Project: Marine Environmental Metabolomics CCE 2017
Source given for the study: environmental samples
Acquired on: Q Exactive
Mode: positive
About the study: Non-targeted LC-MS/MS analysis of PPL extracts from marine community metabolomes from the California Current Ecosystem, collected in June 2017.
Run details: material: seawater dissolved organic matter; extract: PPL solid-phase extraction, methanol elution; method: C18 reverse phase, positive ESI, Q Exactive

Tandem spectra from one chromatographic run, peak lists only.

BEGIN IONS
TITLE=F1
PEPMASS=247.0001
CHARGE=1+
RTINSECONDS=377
88.0216 100
119.9938 4
127.0062 9
158.9784 14
247.0003 71
END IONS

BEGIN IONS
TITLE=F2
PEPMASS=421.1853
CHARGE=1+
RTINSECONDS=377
297.1481 15
311.1639 23
315.1589 17
339.1593 21
343.1542 14
357.1695 32
375.1843 18
385.1639 26
403.1754 34
421.1912 100
END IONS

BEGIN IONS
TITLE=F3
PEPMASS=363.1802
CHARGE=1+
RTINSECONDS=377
225.1278 28
271.1339 29
285.1482 30
299.1636 66
317.1378 39
317.1746 42
327.1585 49
345.1328 41
345.1707 79
363.1806 100
END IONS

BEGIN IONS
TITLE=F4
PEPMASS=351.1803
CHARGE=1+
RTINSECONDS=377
245.1537 45
259.1329 44
287.1277 58
287.1637 82
305.1376 56
305.1743 50
315.1583 66
333.1322 62
333.1698 100
351.1811 68
END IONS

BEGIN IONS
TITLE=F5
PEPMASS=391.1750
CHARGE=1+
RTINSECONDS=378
149.0234 100
157.1015 13
256.1696 16
281.1532 10
285.1479 11
327.1588 19
345.1701 19
355.1547 10
373.1650 27
391.1748 68
END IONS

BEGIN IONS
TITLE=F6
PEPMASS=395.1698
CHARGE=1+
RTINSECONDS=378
271.1328 44
285.1483 50
303.1588 42
313.1432 45
331.1539 62
349.1649 57
359.1483 35
359.1855 36
377.1594 77
395.1702 100
END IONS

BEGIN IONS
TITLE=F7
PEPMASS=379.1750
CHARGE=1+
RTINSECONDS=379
213.1271 31
255.1370 38
269.1535 35
287.1639 29
297.1479 49
315.1583 73
333.1692 39
343.1539 58
361.1648 84
379.1745 100
END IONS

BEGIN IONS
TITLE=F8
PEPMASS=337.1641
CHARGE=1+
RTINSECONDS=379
171.1174 35
213.1275 31
231.1376 40
245.1534 61
255.1378 47
273.1485 82
291.1588 64
301.1429 61
319.1538 96
337.1600 100
END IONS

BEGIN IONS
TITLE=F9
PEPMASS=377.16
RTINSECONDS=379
243.1375 16
267.1377 17
271.1324 18
285.1479 25
313.1428 29
313.1791 20
331.1534 31
359.1479 37
359.1864 25
377.1581 100
END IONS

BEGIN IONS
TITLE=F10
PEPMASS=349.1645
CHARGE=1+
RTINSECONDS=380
239.1430 23
243.1382 25
257.1535 40
285.1480 54
289.1432 23
303.1586 62
313.1431 38
331.1539 79
331.1913 23
349.1647 100
END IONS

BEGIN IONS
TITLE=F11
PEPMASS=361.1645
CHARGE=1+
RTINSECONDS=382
223.1483 14
255.1377 17
269.1533 23
297.1481 29
301.1436 14
315.1584 30
325.1430 12
343.1544 40
343.1918 13
361.1638 100
END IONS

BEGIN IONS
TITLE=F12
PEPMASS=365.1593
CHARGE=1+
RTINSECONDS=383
255.1377 38
273.1483 36
301.1429 71
301.1791 42
319.1541 47
329.1378 57
329.1749 40
347.1487 76
347.1858 54
365.1584 100
END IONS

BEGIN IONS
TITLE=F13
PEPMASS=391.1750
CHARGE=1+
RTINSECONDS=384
149.0235 100
256.1692 10
285.1483 10
309.1481 9
313.1427 10
327.1584 19
345.1704 15
355.1539 12
373.1626 24
391.1743 65
END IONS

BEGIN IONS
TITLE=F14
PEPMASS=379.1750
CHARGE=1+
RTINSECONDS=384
255.1378 31
269.1534 68
287.1638 42
297.1487 59
301.1435 28
315.1584 86
333.1698 53
343.1548 59
361.1650 89
379.1745 100
END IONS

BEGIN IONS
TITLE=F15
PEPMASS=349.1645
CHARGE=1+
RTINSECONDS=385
159.1170 19
243.1375 25
257.1532 38
267.1379 22
285.1481 54
303.1585 50
313.1429 39
331.1536 67
331.1900 20
349.1641 100
END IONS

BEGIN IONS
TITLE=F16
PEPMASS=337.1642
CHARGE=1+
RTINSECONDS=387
213.1278 30
231.1381 34
245.1536 36
255.1375 31
259.1319 28
273.1482 79
291.1588 64
301.1425 48
319.1535 86
337.1629 100
END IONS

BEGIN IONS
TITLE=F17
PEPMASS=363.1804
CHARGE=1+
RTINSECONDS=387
257.1540 29
281.1536 29
285.1484 29
299.1269 31
299.1638 79
317.1748 50
327.1592 45
345.1327 31
345.1702 86
363.1807 100
END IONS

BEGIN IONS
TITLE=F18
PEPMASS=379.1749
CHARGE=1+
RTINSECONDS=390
255.1380 26
269.1529 31
273.1485 25
287.1640 27
297.1478 36
315.1585 64
333.1696 49
343.1532 47
361.1642 77
379.1753 100
END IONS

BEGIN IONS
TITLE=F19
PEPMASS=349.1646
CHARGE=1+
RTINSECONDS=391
171.1171 22
197.1323 21
243.1380 29
257.1529 28
285.1481 48
303.1583 42
313.1427 37
331.1537 61
331.1909 26
349.1642 100
END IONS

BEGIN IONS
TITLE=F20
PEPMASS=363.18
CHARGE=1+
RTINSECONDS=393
171.1174 18
257.1535 28
271.1686 24
281.1527 18
299.1632 53
317.1743 38
327.1588 31
345.1322 22
345.1702 69
363.1801 100
END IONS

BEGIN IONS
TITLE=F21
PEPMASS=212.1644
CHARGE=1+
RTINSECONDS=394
81.0700 23
83.0856 30
93.0699 25
107.0855 22
111.0804 13
121.1012 13
149.1326 62
166.1591 78
167.1430 21
212.1646 100
END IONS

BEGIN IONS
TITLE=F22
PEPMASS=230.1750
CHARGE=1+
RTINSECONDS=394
81.0700 5
83.0856 8
93.0700 4
107.0856 4
149.1326 20
166.1591 23
167.1431 8
184.1698 6
194.1539 5
212.1646 100
END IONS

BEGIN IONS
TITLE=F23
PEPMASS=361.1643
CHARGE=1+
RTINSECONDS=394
251.1427 11
255.1381 13
269.1536 16
297.1478 24
301.1439 12
315.1584 23
325.1431 12
343.1541 32
343.1915 11
361.1633 100
END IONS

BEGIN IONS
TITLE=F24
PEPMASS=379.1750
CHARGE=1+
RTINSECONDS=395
157.1012 25
269.1535 33
287.1641 30
297.1479 30
301.1425 25
315.1587 54
333.1696 40
343.1540 40
361.1649 57
379.1744 100
END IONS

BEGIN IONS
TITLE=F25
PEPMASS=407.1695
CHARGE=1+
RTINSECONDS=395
297.1479 22
315.1581 18
325.1432 23
343.1541 32
343.1916 27
361.1651 25
371.1882 28
389.1546 30
389.2049 22
407.1650 100
END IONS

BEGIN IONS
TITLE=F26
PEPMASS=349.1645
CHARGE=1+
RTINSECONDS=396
157.1015 23
243.1375 23
257.1533 30
271.1328 20
285.1479 51
303.1582 43
313.1421 28
331.1536 70
331.1899 28
349.1636 100
END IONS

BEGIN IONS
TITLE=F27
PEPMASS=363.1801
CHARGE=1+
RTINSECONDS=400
229.1219 23
239.1425 21
257.1534 30
271.1691 29
299.1642 47
317.1752 37
327.1593 33
345.1330 23
345.1703 66
363.1798 100
END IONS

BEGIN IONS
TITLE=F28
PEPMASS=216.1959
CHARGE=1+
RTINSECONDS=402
81.0701 31
83.0857 52
95.0856 25
97.1013 38
107.0856 31
111.0806 17
121.1013 29
163.1483 100
181.1588 50
198.1852 26
END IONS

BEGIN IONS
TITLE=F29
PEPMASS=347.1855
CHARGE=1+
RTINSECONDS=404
173.1327 64
201.1272 82
229.1225 61
241.1590 50
269.1535 55
283.1689 68
287.1642 61
311.1639 44
329.1746 87
347.1858 100
END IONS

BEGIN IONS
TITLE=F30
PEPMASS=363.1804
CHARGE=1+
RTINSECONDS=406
253.1567 22
257.1532 27
271.1689 33
281.1535 21
299.1637 48
303.1581 25
317.1746 58
327.1587 37
345.1697 77
363.1799 100
END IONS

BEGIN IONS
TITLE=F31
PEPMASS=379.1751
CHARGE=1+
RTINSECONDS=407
255.1377 28
273.1484 29
297.1479 35
301.1432 35
315.1583 52
319.1539 33
333.1700 36
343.1540 44
361.1650 58
379.1752 100
END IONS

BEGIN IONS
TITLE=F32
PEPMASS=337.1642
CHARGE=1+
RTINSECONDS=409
213.1268 33
231.1382 47
245.1537 52
259.1331 37
273.1483 76
291.1584 60
301.1426 50
319.1536 100
319.1904 36
337.1633 84
END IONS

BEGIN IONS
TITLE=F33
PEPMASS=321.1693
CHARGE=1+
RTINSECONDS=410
123.0805 61
137.0961 39
201.1279 37
243.1378 40
257.1537 44
261.1481 40
275.1638 41
285.1482 75
303.1583 81
321.1691 100
END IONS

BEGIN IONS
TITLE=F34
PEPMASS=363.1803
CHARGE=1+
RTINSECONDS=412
239.1429 19
243.1379 18
271.1663 20
285.1475 18
299.1633 46
303.1584 19
317.1749 40
327.1585 41
345.1699 65
363.1795 100
END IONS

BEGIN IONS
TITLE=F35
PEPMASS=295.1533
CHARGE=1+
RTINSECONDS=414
111.0441 46
121.1012 95
161.1324 38
173.0959 37
189.1273 38
191.1064 50
207.1379 41
231.1379 100
259.1327 74
277.1431 82
END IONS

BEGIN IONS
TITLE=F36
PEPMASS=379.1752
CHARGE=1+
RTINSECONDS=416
255.1376 30
269.1534 38
273.1489 29
287.1644 37
297.1487 33
315.1583 57
333.1691 48
343.1542 42
361.1643 71
379.1751 100
END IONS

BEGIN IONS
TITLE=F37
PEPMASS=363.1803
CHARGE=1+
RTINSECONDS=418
243.1375 22
257.1544 22
271.1692 32
281.1537 20
299.1632 49
303.1592 21
317.1748 45
327.1582 33
345.1701 64
363.1798 100
END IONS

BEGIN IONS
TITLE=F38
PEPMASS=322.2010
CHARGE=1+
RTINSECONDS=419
121.0649 13
124.0757 8
138.0914 4
192.1380 3
220.1339 6
238.1442 2
286.1804 5
287.1640 2
304.1905 28
322.2015 100
END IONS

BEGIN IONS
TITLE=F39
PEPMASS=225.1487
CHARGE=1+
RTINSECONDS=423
95.0855 8
107.0856 11
109.1013 100
121.1012 15
147.1169 20
149.0963 27
165.1277 10
189.1276 15
207.1383 16
225.1486 29
END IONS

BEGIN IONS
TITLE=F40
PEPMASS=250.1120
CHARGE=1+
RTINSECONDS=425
134.0464 4
182.0496 100
194.0496 15
250.1120 54
END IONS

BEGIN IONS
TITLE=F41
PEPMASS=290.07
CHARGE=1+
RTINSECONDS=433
125.9975 12
139.9226 7
150.9928 8
151.1231 6
163.0181 12
166.9701 8
222.0012 7
265.0430 26
267.0586 100
290.0743 15
END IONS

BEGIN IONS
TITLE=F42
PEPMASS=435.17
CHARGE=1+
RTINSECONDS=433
125.9975 5
163.0179 5
166.9700 6
222.0013 4
265.0428 13
267.0585 100
294.1058 4
308.0305 9
390.1096 18
435.1664 42
END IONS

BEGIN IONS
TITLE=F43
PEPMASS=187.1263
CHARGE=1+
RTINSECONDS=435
83.0857 20
88.0217 100
105.0482 4
142.0686 5
187.1265 54
END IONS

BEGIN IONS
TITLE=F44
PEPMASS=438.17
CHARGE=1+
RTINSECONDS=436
127.9954 6
168.9685 8
267.0364 10
268.0380 8
269.0566 93
270.0595 88
310.0298 7
311.0312 11
393.1104 36
438.1674 100
END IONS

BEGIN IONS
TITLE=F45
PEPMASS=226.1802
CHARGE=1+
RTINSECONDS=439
81.0701 22
83.0857 21
95.0856 20
97.1012 13
107.0856 17
121.1012 15
163.1483 33
180.1747 69
181.1587 11
226.1804 100
END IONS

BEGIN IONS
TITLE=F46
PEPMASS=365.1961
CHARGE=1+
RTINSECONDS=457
125.0600 21
219.1380 36
231.1746 49
259.1689 44
277.1794 100
283.1691 25
301.1791 35
305.1735 21
347.1859 55
365.1978 25
END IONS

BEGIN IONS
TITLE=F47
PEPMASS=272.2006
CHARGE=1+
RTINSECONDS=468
99.0805 2
134.0965 26
158.0966 13
160.0761 3
174.1279 29
198.1278 4
214.1592 13
216.1387 56
254.1896 2
272.2007 100
END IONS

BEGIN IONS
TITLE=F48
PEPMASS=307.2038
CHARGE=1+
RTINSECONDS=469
222.1029 22
223.1107 92
307.2039 100
END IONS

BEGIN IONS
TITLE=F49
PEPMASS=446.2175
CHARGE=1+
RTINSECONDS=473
140.0706 53
152.1071 91
175.0755 100
180.1020 40
201.0547 30
206.1178 40
227.0705 36
378.1703 78
428.2070 42
446.2186 30
END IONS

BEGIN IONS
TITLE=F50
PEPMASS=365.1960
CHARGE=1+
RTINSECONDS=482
125.0598 20
139.0754 20
147.1170 21
217.1225 23
273.1847 41
291.1952 36
301.1795 53
319.1903 30
347.1859 100
365.1967 21
END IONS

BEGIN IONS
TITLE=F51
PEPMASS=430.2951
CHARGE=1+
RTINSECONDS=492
81.0701 9
93.0703 10
95.0492 16
96.0808 79
107.0854 11
109.0649 14
112.0758 68
121.0650 11
121.1012 10
430.2957 100
END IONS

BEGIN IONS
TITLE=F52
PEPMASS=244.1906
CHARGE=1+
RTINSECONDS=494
81.0700 6
83.0857 8
93.0699 7
107.0856 6
149.1326 25
159.1169 5
166.1592 20
167.1431 16
184.1697 5
212.1647 100
END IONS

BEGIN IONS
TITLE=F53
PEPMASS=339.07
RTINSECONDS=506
84.9598 95
102.9703 18
231.9952 11
250.0058 9
251.0738 23
288.0574 46
298.0412 14
306.0676 23
316.0525 100
334.0630 24
END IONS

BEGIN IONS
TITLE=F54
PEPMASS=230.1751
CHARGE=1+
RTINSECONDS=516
87.0805 5
97.0649 6
99.0807 25
109.0648 5
111.0806 7
115.0755 5
127.0755 10
129.0911 12
141.0911 100
213.1489 99
END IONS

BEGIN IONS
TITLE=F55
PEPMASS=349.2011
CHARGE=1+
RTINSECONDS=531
193.0860 50
219.1019 62
221.1170 50
247.0964 42
257.1535 100
275.1636 48
285.1846 59
313.1801 47
331.1903 61
349.2015 82
END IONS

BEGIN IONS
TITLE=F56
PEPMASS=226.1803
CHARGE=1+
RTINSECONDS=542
81.0702 24
83.0857 24
95.0856 23
97.1013 15
107.0856 17
121.1012 18
161.9697 17
163.1483 32
180.1748 74
226.1805 100
END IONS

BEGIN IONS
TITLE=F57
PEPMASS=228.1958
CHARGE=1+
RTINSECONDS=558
81.0701 41
83.0857 37
95.0856 100
97.1012 29
109.1013 69
119.0856 18
133.1012 24
175.1483 75
193.1588 32
228.1962 13
END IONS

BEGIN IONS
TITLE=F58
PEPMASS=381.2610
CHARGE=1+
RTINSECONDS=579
84.0809 1
129.0479 5
145.0428 6
171.0629 32
173.0785 5
339.3010 3
363.3199 2
365.2998 1
381.2618 100
END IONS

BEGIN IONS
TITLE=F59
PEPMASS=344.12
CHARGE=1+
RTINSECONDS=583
163.0181 6
180.0447 7
205.0403 5
319.0900 14
321.1057 100
344.1221 19
END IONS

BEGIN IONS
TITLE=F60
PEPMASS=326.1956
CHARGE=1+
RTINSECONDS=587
95.0854 7
111.0805 100
125.0960 5
151.1124 6
179.1068 15
207.1016 36
223.1330 5
225.1123 13
309.1703 7
326.1971 12
END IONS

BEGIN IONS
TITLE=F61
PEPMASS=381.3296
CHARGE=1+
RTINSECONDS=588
95.0156 1
113.0164 2
129.0479 13
131.0271 3
145.0429 18
147.0217 1
347.2871 2
363.3191 7
365.2975 4
381.3298 100
END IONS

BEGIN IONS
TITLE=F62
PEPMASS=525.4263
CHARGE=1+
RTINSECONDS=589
171.0140 9
271.1292 9
439.3175 8
507.4161 96
509.3954 16
525.4265 100
END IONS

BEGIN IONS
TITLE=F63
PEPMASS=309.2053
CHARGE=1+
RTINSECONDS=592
115.0390 100
133.1012 29
137.0597 36
165.0547 42
179.1067 32
193.1223 93
221.1173 53
249.1850 25
253.1431 29
281.2106 64
END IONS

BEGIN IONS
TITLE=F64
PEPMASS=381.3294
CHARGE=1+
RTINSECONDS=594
95.0159 1
113.0166 1
129.0478 14
131.0271 2
145.0427 17
147.0219 1
347.2877 3
363.3193 6
365.2982 4
381.3298 100
END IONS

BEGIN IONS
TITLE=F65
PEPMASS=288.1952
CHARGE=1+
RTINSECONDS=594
104.0495 4
122.0599 4
125.0962 8
149.1326 5
167.1431 100
185.1535 9
200.1433 13
214.1591 7
242.1903 40
260.2007 24
END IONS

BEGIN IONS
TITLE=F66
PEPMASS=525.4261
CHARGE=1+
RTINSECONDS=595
171.0140 10
271.1292 11
439.3168 8
507.4162 96
509.3949 12
525.4266 100
END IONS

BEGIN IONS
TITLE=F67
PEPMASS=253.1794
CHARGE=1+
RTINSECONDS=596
95.0492 4
97.0284 8
123.0440 8
141.0546 44
151.1120 4
179.1067 18
197.1173 100
253.1798 19
END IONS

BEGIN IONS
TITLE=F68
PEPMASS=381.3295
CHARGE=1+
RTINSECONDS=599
113.0167 1
129.0479 15
131.0272 3
145.0428 18
147.0219 1
347.2886 2
363.3194 7
365.2986 4
381.3299 100
END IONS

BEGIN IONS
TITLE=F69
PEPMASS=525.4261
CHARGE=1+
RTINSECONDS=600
171.0140 10
271.1290 10
439.3176 8
507.4161 90
509.3955 15
525.4266 100
END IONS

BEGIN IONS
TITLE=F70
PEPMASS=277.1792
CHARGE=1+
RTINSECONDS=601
147.0441 73
165.0547 100
203.1066 20
221.1174 46
259.1691 6
277.1788 3
END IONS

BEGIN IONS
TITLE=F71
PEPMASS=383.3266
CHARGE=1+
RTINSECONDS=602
84.0809 45
130.0863 25
212.2374 8
278.2837 25
280.2994 6
296.2940 9
324.2895 7
337.3210 25
341.3164 100
383.3273 39
END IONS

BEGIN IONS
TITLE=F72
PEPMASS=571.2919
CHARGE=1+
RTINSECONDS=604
156.9948 23
175.0053 28
218.9954 71
241.0521 61
285.0416 100
329.0314 39
347.0422 51
441.1577 22
459.1680 50
571.2944 52
END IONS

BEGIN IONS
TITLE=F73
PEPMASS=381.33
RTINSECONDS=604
113.0166 1
129.0479 14
131.0269 2
145.0429 17
147.0221 1
345.2715 1
347.2877 3
363.3194 7
365.2979 3
381.3298 100
END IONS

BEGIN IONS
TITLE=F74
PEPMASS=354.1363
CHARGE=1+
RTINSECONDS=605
103.0757 21
156.9950 37
172.9893 4
175.0054 54
198.0219 5
218.9954 100
237.0064 19
242.0117 17
313.1744 3
331.1199 23
END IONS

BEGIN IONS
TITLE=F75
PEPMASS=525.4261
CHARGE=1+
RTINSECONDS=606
171.0140 10
271.1289 9
439.3170 10
507.4161 93
509.3954 14
525.4265 100
END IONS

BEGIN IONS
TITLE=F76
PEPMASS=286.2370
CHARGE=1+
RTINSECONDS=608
128.1070 49
156.1020 100
174.1125 16
286.2372 6
END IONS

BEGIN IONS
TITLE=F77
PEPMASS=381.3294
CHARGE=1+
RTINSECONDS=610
113.0168 1
129.0478 14
131.0272 2
145.0428 18
147.0222 2
345.2720 1
347.2882 3
363.3193 7
365.2985 4
381.3298 100
END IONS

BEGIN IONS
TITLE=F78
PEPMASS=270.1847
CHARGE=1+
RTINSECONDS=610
107.0855 4
121.1012 3
134.0964 4
135.0804 6
135.1167 18
149.1326 4
159.1169 11
177.1273 8
214.1227 18
270.1849 100
END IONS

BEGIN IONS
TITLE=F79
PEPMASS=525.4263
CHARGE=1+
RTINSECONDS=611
155.0193 3
171.0140 11
271.1290 11
439.3170 9
507.4160 92
509.3954 15
525.4264 100
END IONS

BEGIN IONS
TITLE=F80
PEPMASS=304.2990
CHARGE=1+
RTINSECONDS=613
80.0497 2
91.0543 40
212.2374 24
304.2993 100
END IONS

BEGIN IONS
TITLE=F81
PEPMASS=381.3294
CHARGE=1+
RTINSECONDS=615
113.0168 1
129.0478 13
131.0271 2
145.0428 19
147.0222 1
345.2727 1
347.2879 3
363.3196 7
365.2981 4
381.3297 100
END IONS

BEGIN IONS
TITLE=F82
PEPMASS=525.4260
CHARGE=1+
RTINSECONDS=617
171.0140 10
271.1288 11
439.3169 10
507.4159 93
509.3951 15
525.4264 100
END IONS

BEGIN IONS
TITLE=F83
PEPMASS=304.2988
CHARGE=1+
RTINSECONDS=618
80.0496 3
91.0542 31
212.2373 19
304.2991 100
END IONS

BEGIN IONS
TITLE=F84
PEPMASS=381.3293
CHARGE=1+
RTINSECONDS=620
95.0160 1
113.0165 1
129.0478 14
131.0273 3
145.0428 17
147.0217 1
347.2876 2
363.3192 7
365.2986 4
381.3298 100
END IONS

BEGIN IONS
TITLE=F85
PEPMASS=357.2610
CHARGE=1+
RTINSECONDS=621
233.0259 11
251.0364 4
275.0363 6
293.0467 18
316.0629 2
327.1773 1
357.2614 100
END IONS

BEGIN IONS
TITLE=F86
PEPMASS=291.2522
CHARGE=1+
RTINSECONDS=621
85.1013 24
89.0598 100
107.0701 6
133.0859 16
151.0965 25
END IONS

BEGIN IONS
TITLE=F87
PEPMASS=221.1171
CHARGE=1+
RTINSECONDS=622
133.1011 3
137.0597 11
161.0962 100
165.0547 76
175.1118 24
179.1066 60
193.1223 4
203.1066 22
221.1173 74
END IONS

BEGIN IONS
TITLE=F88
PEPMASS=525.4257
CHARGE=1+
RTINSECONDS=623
171.0140 11
271.1290 10
439.3168 10
507.4160 96
509.3951 15
525.4265 100
END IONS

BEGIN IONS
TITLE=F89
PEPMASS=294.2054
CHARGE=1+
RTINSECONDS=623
161.0962 33
165.0547 16
175.1116 8
179.1065 8
203.1066 37
221.1174 100
277.1786 3
END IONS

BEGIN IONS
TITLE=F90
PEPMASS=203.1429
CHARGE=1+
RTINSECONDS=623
111.9684 3
119.0857 3
133.1010 2
157.1013 5
161.0962 12
161.1326 3
170.1091 10
175.1116 2
185.1326 27
203.1432 100
END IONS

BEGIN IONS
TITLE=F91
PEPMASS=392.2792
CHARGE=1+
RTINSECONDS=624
100.1121 76
107.0856 44
121.1011 19
123.1168 23
135.1168 100
146.1175 37
173.1325 31
201.1637 27
224.1644 19
270.1700 18
END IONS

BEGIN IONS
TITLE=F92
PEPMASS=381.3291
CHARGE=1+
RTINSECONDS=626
95.0159 1
113.0165 2
129.0479 15
131.0272 3
145.0430 19
147.0218 1
347.2886 2
363.3197 8
365.2986 4
381.3301 100
END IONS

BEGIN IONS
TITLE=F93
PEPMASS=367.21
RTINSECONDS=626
95.0858 4
116.9572 3
203.1560 3
328.7397 4
367.2059 100
END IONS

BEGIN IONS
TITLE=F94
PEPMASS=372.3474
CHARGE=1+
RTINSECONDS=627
81.0701 55
83.0857 79
95.0856 64
97.1013 100
109.1014 42
111.1170 54
123.1169 24
319.2996 46
354.3374 29
355.3206 29
END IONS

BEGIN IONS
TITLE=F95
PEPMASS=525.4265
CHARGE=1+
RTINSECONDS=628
171.0141 10
271.1291 10
439.3172 9
507.4164 91
509.3958 16
525.4268 100
END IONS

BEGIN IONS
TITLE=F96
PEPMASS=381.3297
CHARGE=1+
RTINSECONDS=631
113.0166 2
129.0480 14
131.0272 2
145.0430 18
147.0222 1
321.2039 1
347.2875 2
363.3195 7
365.2987 4
381.3302 100
END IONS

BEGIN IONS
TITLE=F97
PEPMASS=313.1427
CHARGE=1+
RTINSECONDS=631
91.0543 100
149.0235 50
END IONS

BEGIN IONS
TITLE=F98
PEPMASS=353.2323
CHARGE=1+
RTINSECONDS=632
153.0546 7
181.0495 5
191.1068 4
209.1175 84
237.1124 100
255.1227 10
293.1745 15
297.1692 8
311.1842 4
353.2361 4
END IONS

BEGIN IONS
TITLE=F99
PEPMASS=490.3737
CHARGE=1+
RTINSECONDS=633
86.0966 4
104.1071 100
132.1020 20
490.3742 94
END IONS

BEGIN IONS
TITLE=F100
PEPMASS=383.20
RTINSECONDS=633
81.0700 5
129.0482 5
131.0452 9
145.0421 5
147.0393 13
215.0714 15
327.1411 5
365.3222 5
367.3008 4
383.2008 100
END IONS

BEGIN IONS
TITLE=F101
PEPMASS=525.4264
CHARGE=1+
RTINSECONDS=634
171.0141 11
271.1292 11
439.3171 9
507.4164 95
509.3957 14
525.4268 100
END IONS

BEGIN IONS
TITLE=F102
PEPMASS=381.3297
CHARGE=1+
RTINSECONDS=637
95.0159 1
113.0165 1
129.0479 14
131.0273 2
145.0429 17
147.0223 2
347.2879 2
363.3194 8
365.2985 4
381.3300 100
END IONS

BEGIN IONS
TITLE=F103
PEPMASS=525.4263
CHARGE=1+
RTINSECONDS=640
171.0142 10
271.1291 10
439.3172 10
507.4164 92
509.3954 16
525.4269 100
END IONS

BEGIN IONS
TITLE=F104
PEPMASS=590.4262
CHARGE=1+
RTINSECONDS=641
85.1014 20
89.0598 100
104.1071 29
121.0649 28
133.0860 68
165.0913 16
177.1123 22
247.2057 24
291.2317 43
573.4000 19
END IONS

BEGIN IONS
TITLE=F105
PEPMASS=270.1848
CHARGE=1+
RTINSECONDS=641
102.0912 3
154.0346 3
172.1119 4
212.1433 5
214.1592 62
228.2329 13
229.2357 100
270.1855 24
END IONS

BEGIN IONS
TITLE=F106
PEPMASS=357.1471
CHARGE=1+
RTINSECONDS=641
81.0700 3
95.0854 7
107.0857 2
109.1016 4
135.1166 3
296.2951 3
297.1837 2
339.2294 3
339.8919 2
357.1480 100
END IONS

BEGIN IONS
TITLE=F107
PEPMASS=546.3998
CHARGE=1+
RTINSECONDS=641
85.1014 25
89.0599 100
121.0649 40
133.0860 78
165.0912 31
177.1123 23
247.2059 25
291.2315 42
403.2325 21
529.3741 27
END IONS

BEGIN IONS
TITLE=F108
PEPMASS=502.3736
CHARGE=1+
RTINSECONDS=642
85.1013 25
89.0598 100
121.0649 57
133.0860 74
165.0912 44
177.1124 20
247.2057 27
291.2317 40
359.2068 52
485.3470 32
END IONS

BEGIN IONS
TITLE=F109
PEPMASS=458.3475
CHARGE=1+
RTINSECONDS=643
85.1014 20
89.0598 79
121.0649 68
133.0860 57
165.0912 47
209.1172 21
247.2056 16
291.2319 22
315.1801 100
441.3213 27
END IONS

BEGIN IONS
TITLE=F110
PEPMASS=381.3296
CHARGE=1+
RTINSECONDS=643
95.0159 1
113.0166 2
129.0480 16
131.0271 2
145.0430 18
147.0220 1
347.2889 3
363.3195 8
365.2986 4
381.3302 100
END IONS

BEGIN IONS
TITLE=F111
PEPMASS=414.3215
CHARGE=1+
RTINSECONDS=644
85.1013 19
89.0598 51
93.0702 11
121.0649 60
133.0861 25
165.0912 45
209.1172 15
271.1540 100
291.2318 8
397.2961 10
END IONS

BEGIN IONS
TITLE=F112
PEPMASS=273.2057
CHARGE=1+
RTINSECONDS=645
83.0494 16
97.0650 9
101.0599 11
111.0442 80
115.0755 62
129.0547 40
143.0704 73
147.0654 9
161.0811 100
END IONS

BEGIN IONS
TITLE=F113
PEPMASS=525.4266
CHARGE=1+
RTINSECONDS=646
171.0141 10
271.1291 11
439.3172 10
507.4164 96
509.3954 16
525.4268 100
END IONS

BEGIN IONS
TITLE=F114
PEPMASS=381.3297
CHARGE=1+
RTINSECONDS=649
89.0597 1
113.0165 1
129.0479 13
131.0274 2
145.0429 17
147.0220 1
347.2890 2
363.3197 7
365.2985 4
381.3300 100
END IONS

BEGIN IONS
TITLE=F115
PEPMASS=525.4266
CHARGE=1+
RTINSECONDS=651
171.0141 11
271.1291 12
439.3176 9
507.4164 94
509.3953 16
525.4266 100
END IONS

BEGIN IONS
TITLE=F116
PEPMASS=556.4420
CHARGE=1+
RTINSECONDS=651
85.1014 18
87.0442 7
89.0598 100
97.1012 5
133.0860 51
177.1122 16
257.2482 10
301.2733 5
371.2278 5
539.4155 13
END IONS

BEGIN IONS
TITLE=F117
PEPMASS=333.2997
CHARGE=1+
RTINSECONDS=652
85.1013 75
87.0442 4
89.0598 100
99.1169 4
107.0703 6
133.0861 23
151.0967 56
END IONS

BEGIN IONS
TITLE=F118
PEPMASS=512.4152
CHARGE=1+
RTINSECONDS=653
85.1014 17
89.0598 100
97.1014 3
117.0911 8
133.0860 55
177.1122 18
257.2477 8
301.2735 3
327.2005 9
495.3893 15
END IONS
